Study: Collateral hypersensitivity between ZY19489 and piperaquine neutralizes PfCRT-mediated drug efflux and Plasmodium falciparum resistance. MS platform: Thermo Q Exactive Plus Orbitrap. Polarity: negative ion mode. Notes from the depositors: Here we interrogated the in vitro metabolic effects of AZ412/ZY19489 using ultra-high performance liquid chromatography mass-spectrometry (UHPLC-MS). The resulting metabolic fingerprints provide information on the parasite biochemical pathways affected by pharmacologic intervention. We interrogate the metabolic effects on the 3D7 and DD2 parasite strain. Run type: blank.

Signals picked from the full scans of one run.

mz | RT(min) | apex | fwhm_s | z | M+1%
239.129 | 3.82 | 6.5e4 | 40 | - | -
213.054 | 4.02 | 7.9e4 | 9 | - | -
239.129 | 4.30 | 7.0e4 | 33 | - | -
117.929 | 4.31 | 6.3e4 | 356 | - | -
219.144 | 4.35 | 6.5e4 | 27 | - | -
219.144 | 4.76 | 5.8e4 | 6 | - | -
239.129 | 4.84 | 7.0e4 | 21 | - | -
219.144 | 4.94 | 6.7e4 | 98 | - | -
239.129 | 5.14 | 7.0e4 | 20 | - | -
155.108 | 5.45 | 2.4e5 | 488 | - | -
239.129 | 5.45 | 8.4e4 | 15 | - | -
225.114 | 5.60 | 7.3e4 | 292 | 1 | 14
239.129 | 5.61 | 7.7e4 | 9 | - | -
239.129 | 5.68 | 7.5e4 | 6 | - | -
239.129 | 5.77 | 7.9e4 | 21 | - | -
225.114 | 5.96 | 6.3e4 | 109 | - | -
239.129 | 6.31 | 6.1e4 | 32 | 1 | 19
158.939 | 6.58 | 9.7e4 | 77 | - | -
207.968 | 6.58 | 4.9e4 | 148 | - | -
239.129 | 6.65 | 6.0e4 | 6 | - | -
232.976 | 6.69 | 1.1e5 | 55 | 1 | 10
239.129 | 6.79 | 5.4e4 | 4 | - | -
151.023 | 6.90 | 5.4e4 | 4 | - | -
219.144 | 6.93 | 5.1e4 | 14 | - | -
245.044 | 6.94 | 1.6e5 | 7 | 1 | 8
159.939 | 6.94 | 9.6e4 | 90 | - | -
263.994 | 7.13 | 5.3e4 | 39 | - | -
264.161 | 7.22 | 7.1e4 | 6 | 1 | 16
281.125 | 7.24 | 2.1e5 | 6 | 1 | 11
418.834 | 7.24 | 5.2e4 | 68 | - | -
202.145 | 7.24 | 4.9e4 | 6 | - | -
249.979 | 7.25 | 1.6e5 | 148 | - | -
160.936 | 7.28 | 3.4e5 | 81 | - | -
291.989 | 7.28 | 1.1e5 | 51 | - | -
204.943 | 7.29 | 5.7e4 | 52 | - | -
201.077 | 7.35 | 6.8e4 | 6 | - | -
234.107 | 7.38 | 5.5e4 | 6 | - | -
219.088 | 7.39 | 2.1e5 | 7 | 1 | 10
299.007 | 7.40 | 8.7e4 | 33 | - | -
290.215 | 7.41 | 1.1e5 | 9 | 1 | 13
304.231 | 7.43 | 2.1e5 | 11 | 1 | 16
138.988 | 7.43 | 6.1e4 | 48 | - | -
202.988 | 7.44 | 2.0e5 | 72 | - | -
231.135 | 7.44 | 7.1e4 | 5 | - | -
303.234 | 7.45 | 5.1e4 | 11 | - | -
172.098 | 7.46 | 3.2e5 | 8 | 1 | 9
232.120 | 7.46 | 2.1e5 | 6 | 1 | 10
204.125 | 7.46 | 1.1e5 | 13 | 1 | 10
234.976 | 7.46 | 8.3e4 | 63 | - | -
218.104 | 7.46 | 6.8e4 | 16 | - | -
247.119 | 7.48 | 5.1e4 | 6 | - | -
285.255 | 7.49 | 7.3e4 | 6 | 1 | 17
130.944 | 7.51 | 1.4e5 | 165 | - | -
100.934 | 7.51 | 1.2e5 | 166 | - | -
115.921 | 7.51 | 5.8e4 | 66 | - | -
150.056 | 7.52 | 1.0e5 | 89 | - | -
172.135 | 7.52 | 7.1e4 | 6 | - | -
149.047 | 7.52 | 5.1e4 | 366 | - | -
119.035 | 7.54 | 1.0e5 | 3 | - | -
275.198 | 7.54 | 8.1e4 | 6 | - | -
153.016 | 7.55 | 4.6e5 | 90 | - | -
289.214 | 7.55 | 2.4e5 | 6 | - | -
310.203 | 7.55 | 1.5e5 | 4 | 1 | 17
129.015 | 7.55 | 6.6e4 | 8 | - | -
239.130 | 7.55 | 5.8e4 | 22 | - | -
152.019 | 7.56 | 3.5e5 | 89 | - | -
155.012 | 7.56 | 1.9e5 | 20 | - | -
109.009 | 7.56 | 1.2e5 | 11 | - | -
154.015 | 7.56 | 1.2e5 | 33 | - | -
345.277 | 7.56 | 1.0e5 | 8 | 1 | 19
142.979 | 7.56 | 8.2e4 | 39 | - | -
111.004 | 7.56 | 7.9e4 | 8 | - | -
107.013 | 7.56 | 7.0e4 | 54 | - | -
296.187 | 7.56 | 6.2e4 | 6 | - | -
173.022 | 7.56 | 5.7e4 | 18 | - | -
199.019 | 7.56 | 5.6e4 | 26 | - | -
198.022 | 7.56 | 5.0e4 | 42 | - | -
151.020 | 7.57 | 1.5e5 | 104 | - | -
108.012 | 7.57 | 5.6e4 | 8 | - | -
121.012 | 7.58 | 6.8e4 | 49 | - | -
239.130 | 7.61 | 6.6e4 | 105 | - | -
96.970 | 7.62 | 1.2e5 | 57 | - | -
101.025 | 7.63 | 8.5e4 | 120 | - | -
105.020 | 7.64 | 8.5e4 | 87 | - | -
228.197 | 7.65 | 5.8e4 | 108 | - | -
173.027 | 7.69 | 7.5e4 | 120 | - | -
116.973 | 7.70 | 1.0e5 | 6 | - | -
197.808 | 7.71 | 7.7e4 | 4 | - | -
195.811 | 7.71 | 6.5e4 | 4 | - | -
264.138 | 7.72 | 7.2e4 | 7 | - | -
140.994 | 7.72 | 5.2e4 | 6 | - | -
134.048 | 7.82 | 2.2e5 | 64 | - | -
101.005 | 7.82 | 7.4e4 | 107 | - | -
171.028 | 7.87 | 1.8e5 | 49 | - | -
135.027 | 7.87 | 1.1e5 | 37 | - | -
115.021 | 7.87 | 8.4e4 | 11 | - | -
133.032 | 7.88 | 1.3e5 | 72 | - | -
147.027 | 7.89 | 6.9e4 | 6 | - | -
225.114 | 7.89 | 5.9e4 | 11 | - | -
201.039 | 7.89 | 4.9e4 | 6 | - | -
